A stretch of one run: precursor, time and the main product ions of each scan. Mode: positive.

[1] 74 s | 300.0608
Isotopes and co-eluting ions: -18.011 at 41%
strong (>30%): 300.062
medium (5-30%): 286.030 284.028 282.052
weak (<5%): 91.058 297.929 269.995 158.923 297.279 266.022 186.136 73.048

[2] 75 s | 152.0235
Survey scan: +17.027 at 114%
strong (>30%): 141.304 87.740 62.558 54.787 52.004

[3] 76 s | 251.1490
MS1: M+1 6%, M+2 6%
strong (>30%): 167.055
medium (5-30%): 209.102 149.045
weak (<5%): 169.035

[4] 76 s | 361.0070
strong (>30%): 301.059
medium (5-30%): 344.975 303.057 282.792 140.870 55.023

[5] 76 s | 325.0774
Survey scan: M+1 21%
strong (>30%): 302.059
medium (5-30%): 200.061 130.856 157.042 87.956 86.946

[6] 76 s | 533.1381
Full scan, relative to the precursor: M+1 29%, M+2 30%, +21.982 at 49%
strong (>30%): 429.939 157.373 73.694 99.187 58.698 59.305

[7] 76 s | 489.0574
strong (>30%): 173.701 487.080 173.715 70.108 141.304 68.331 74.340 81.610

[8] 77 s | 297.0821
strong (>30%): 283.030 281.051
medium (5-30%): 91.058 266.998 73.048 225.043 265.020 283.061

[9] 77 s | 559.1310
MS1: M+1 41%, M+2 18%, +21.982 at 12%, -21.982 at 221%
strong (>30%): 171.345 50.880 64.617 55.101

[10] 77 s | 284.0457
strong (>30%): 226.043 224.064
medium (5-30%): 225.043 228.022 223.063

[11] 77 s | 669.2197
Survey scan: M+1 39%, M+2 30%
strong (>30%): 59.061 112.408 123.236 91.725 253.237 193.469 71.246 113.614 58.114 77.402 60.282 60.299 63.794 62.805

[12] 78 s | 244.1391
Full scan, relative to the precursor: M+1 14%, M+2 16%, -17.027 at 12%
strong (>30%): 119.019 161.066 179.076 142.035 137.029 160.046
medium (5-30%): 101.009 184.082

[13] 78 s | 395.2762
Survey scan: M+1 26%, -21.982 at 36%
strong (>30%): 395.276
medium (5-30%): 240.262 166.963 189.199 205.148 97.040

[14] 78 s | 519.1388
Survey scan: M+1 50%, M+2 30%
strong (>30%): 299.062 429.357 210.161 120.113 177.995 275.255 104.127 369.728 168.820 51.923

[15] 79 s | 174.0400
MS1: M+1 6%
strong (>30%): 169.035 116.108 130.971 89.979 98.096

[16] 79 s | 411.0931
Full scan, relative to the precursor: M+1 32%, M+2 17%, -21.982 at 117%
strong (>30%): 411.093
weak (<5%): 120.872 88.114 216.013 158.104 99.924

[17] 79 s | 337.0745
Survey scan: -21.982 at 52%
strong (>30%): 337.074
medium (5-30%): 296.027 123.050 296.286 56.017

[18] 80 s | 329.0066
strong (>30%): 104.993 247.004 227.023
medium (5-30%): 98.985 99.939 57.902

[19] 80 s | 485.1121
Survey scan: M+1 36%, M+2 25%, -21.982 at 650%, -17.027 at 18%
strong (>30%): 471.776 377.180 104.894 85.914

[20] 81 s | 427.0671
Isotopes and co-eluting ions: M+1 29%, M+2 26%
strong (>30%): 83.253 396.535 262.980 177.605 415.548 161.893 222.597 157.062 51.755 61.229 50.140

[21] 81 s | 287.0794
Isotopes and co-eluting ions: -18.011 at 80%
strong (>30%): 227.022 227.041
medium (5-30%): 247.011 61.012 229.002 228.919 82.008 213.237

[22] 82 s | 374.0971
strong (>30%): 91.058 288.008 358.068
medium (5-30%): 73.048 287.006 93.055 92.057 92.062 98.958 61.970

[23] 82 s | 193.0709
strong (>30%): 169.053 169.035 170.034
medium (5-30%): 120.124 82.018

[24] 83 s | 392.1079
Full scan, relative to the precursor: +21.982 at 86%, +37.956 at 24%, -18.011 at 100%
strong (>30%): 91.058 224.065 288.019 232.180 132.961

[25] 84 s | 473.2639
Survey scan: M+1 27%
strong (>30%): 59.061
medium (5-30%): 343.343 311.113 71.007

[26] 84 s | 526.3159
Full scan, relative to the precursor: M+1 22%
strong (>30%): 163.397 79.980 181.191 204.447 56.121

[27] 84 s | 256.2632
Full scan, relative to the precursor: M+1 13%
strong (>30%): 256.262 238.787 171.988 67.046 53.908

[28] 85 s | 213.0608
strong (>30%): 171.031 71.715 107.136 63.013 58.582

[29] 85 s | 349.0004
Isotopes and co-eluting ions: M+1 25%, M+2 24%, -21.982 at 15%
strong (>30%): 168.348 119.052 265.768 111.411 88.815 72.181 89.712 124.345 55.747 78.158 62.851

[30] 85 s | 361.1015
strong (>30%): 301.059 277.008 258.996
medium (5-30%): 177.958 233.844 119.061

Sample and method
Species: Homo sapiens
Instrument: Thermo Scientific Q Exactive Orbitrap
Sample: treatment: intracerebroventricular transplantation of allogeneic neural stem cells; material: cerebrospinal fluid; clinical group: secondary progressive multiple sclerosis; time: run-in end (before transplantation); method: lipidomics positive mode; time group: REND
Project: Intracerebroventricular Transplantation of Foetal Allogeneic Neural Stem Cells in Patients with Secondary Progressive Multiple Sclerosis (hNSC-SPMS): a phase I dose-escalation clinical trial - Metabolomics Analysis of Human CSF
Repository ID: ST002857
